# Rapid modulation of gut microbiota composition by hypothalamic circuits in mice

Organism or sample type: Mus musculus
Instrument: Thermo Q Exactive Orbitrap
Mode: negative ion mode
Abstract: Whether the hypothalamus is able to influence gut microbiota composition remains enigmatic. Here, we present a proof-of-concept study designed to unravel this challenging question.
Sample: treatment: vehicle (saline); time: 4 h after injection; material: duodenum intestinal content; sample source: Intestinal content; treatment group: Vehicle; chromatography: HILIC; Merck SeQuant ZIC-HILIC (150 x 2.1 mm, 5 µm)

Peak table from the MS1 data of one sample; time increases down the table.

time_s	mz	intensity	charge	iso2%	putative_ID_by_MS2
429	237.0255	4.0e6	1	-
429	99.0097	2.4e6	1	-
429	129.0207	2.0e6	1	-
429	219.0151	1.7e6	1	-
429	142.9997	1.2e6	-	-
432	166.0190	8.2e6	-	-
432	221.0308	3.1e6	-	-
432	530.2788	1.4e6	1	-
432	413.0575	1.1e6	-	-
432	358.0452	1.1e6	-	-
435	91.0044	1.3e8	-	-
439	270.9458	1.1e7	1	99
439	197.0674	5.0e6	1	-
439	151.0623	4.5e6	1	-
439	78.9192	3.5e6	-	-
439	288.6194	2.9e6	2	-
439	199.9974	1.4e6	2	-
439	254.9511	1.1e6	-	-
439	256.9491	1.0e6	-	-
442	267.0735	1.3e8	1	-
442	313.0791	5.2e6	-	-	C11H13N4O7-
442	495.1188	4.1e6	1	-
442	135.0324	1.3e6	1	-
442	191.0206	1.2e6	1	-
442	303.0502	1.1e6	-	-
445	133.0156	3.3e7	1	1
445	117.0207	1.9e7	1	1
445	128.0367	3.2e6	-	-
445	92.0079	2.9e6	-	-
445	105.0205	2.9e6	1	-
448	61.9883	4.7e6	-	-
448	146.0293	3.6e6	1	4
448	195.0518	2.8e6	1	2
448	111.0213	2.2e6	1	-
448	266.0880	1.6e6	1	-	C9H16NO8-
448	283.0783	1.3e6	-	-
448	149.0466	1.2e6	1	-
452	226.9971	1.4e7	1	1
452	254.0156	1.3e7	1	2
452	89.0251	1.1e7	-	-
452	553.1012	1.1e7	1	4
452	112.9870	7.0e6	-	-
452	348.0874	2.9e6	1	4
452	477.1766	2.2e6	-	-	C24H29O10-
452	325.1077	2.0e6	-	-
452	154.9998	1.5e6	1	-
452	325.0415	9.7e5	1	-
455	530.2787	5.2e6	1	-
455	619.2911	2.1e6	1	-
455	152.0035	1.9e6	-	-
455	126.9372	1.2e6	-	-
455	277.0653	1.1e6	-	-
458	91.0044	1.4e8	-	-
458	124.9928	2.6e7	-	-
458	228.9945	2.3e7	1	1
458	317.0187	5.5e6	-	-
458	500.2778	4.2e6	-	-
458	301.0236	3.8e6	-	-
458	132.8691	1.3e6	-	-
458	595.2892	1.0e6	-	-
461	476.2782	7.4e6	1	-	LPE 18:2, C23H44NO7P [M-H]-
461	93.0086	1.4e6	-	-
461	229.1560	1.4e6	-	-
461	91.0015	9.6e5	-	-
468	175.0258	6.1e8	1	1
468	351.0575	8.2e7	1	-	C12H15O12-
468	238.0207	1.1e7	1	2
468	480.3093	8.2e6	1	-
468	309.0463	7.1e6	1	3
468	115.0050	5.7e6	1	-
468	211.0021	3.2e6	1	32
468	478.2941	2.9e6	1	-
468	289.0175	1.1e6	1	-
471	452.2781	9.3e6	1	-	LPE 16:0, C21H44NO7P [M-H]-
471	266.0879	3.0e6	1	-
474	204.1247	1.7e6	-	-
477	91.0044	1.4e8	-	-
477	288.6194	4.5e6	2	-
477	61.9883	3.9e6	-	-
477	226.9970	3.3e6	-	-
477	578.2468	1.2e6	-	-
477	135.0319	1.0e6	-	-	C5H3N4O-
484	124.9927	3.0e6	-	-
484	80.9656	1.5e6	-	-
487	382.1007	4.8e6	1	-	C14H16N5O8-
491	826.5620	3.2e6	1	-
494	215.1405	1.5e6	-	-
497	300.1929	1.9e6	1	-
497	627.3742	1.5e6	-	-
497	179.0571	1.2e6	1	-
497	225.0621	1.2e6	1	-
501	164.0727	1.5e7	1	-
501	802.5633	5.3e6	1	14	PC 34:2, C42H80NO8P [M+HCOO]-
507	157.0378	5.7e6	-	-	C4H5N4O3-
507	180.0169	2.8e6	-	-
507	830.5932	1.6e6	1	16
511	128.0366	1.9e6	-	-
514	194.1043	9.5e7	1	1
514	130.0886	5.9e6	1	-
514	492.3135	1.7e6	1	-
